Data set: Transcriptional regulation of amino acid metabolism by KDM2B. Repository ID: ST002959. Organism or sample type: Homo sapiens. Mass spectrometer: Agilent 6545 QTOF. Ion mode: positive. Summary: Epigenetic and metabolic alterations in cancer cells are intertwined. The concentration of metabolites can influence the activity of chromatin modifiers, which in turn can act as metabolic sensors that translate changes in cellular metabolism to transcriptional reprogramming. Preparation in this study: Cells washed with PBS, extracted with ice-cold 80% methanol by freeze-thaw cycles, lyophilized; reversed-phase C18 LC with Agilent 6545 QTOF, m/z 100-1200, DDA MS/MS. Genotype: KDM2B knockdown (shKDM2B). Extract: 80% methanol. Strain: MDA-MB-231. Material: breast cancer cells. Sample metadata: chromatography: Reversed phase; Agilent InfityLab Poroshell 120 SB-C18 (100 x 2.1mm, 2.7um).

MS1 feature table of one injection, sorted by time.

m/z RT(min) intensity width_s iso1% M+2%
458.1799 15.36 8.6e5 5 31 -
104.0755 15.36 2.6e5 8 - -
143.0699 15.36 2.3e5 6 - -
413.2295 15.36 1.8e5 4 - -
388.2110 15.37 3.7e5 5 - -
374.3414 15.37 2.7e5 6 - -
167.1540 15.37 2.2e5 6 - -
418.2448 15.37 1.6e5 5 - -
446.4182 15.38 7.5e5 3 - -
288.2160 15.38 4.8e5 9 - -
284.2212 15.38 2.2e5 6 - -
281.2469 15.39 3.8e5 14 - -
425.3801 15.39 2.3e5 28 - -
299.2575 15.39 1.6e5 10 - -
297.2888 15.40 9.9e5 8 17 -
227.1997 15.40 4.1e5 36 - -
324.3073 15.40 3.0e5 11 - -
327.2520 15.40 2.1e5 13 - -
373.3659 15.40 1.7e5 10 - -
432.4493 15.40 1.6e5 21 - -
270.2417 15.41 2.2e5 3 - -
290.2314 15.43 4.1e5 3 - -
452.3212 15.43 3.5e5 4 - -
287.2210 15.43 2.5e5 6 - -
346.2576 15.43 2.0e5 8 - -
373.3763 15.43 1.8e5 8 - -
301.2365 15.44 2.6e5 6 - -
353.3233 15.44 2.5e5 21 - -
221.1528 15.45 9.3e5 4 15 -
203.1424 15.45 4.5e5 4 - -
307.2009 15.46 1.2e6 4 21 -
327.0073 15.46 3.6e5 77 - -
288.2525 15.47 8.4e5 3 - -
135.0802 15.47 4.8e5 192 - -
443.1121 15.47 2.1e5 5 - -
129.0909 15.47 1.8e5 97 - -
439.4318 15.47 1.8e5 12 - -
217.1064 15.48 1.9e5 100 - -
558.4694 15.48 1.6e5 43 - -
215.1820 15.49 9.6e5 66 - -
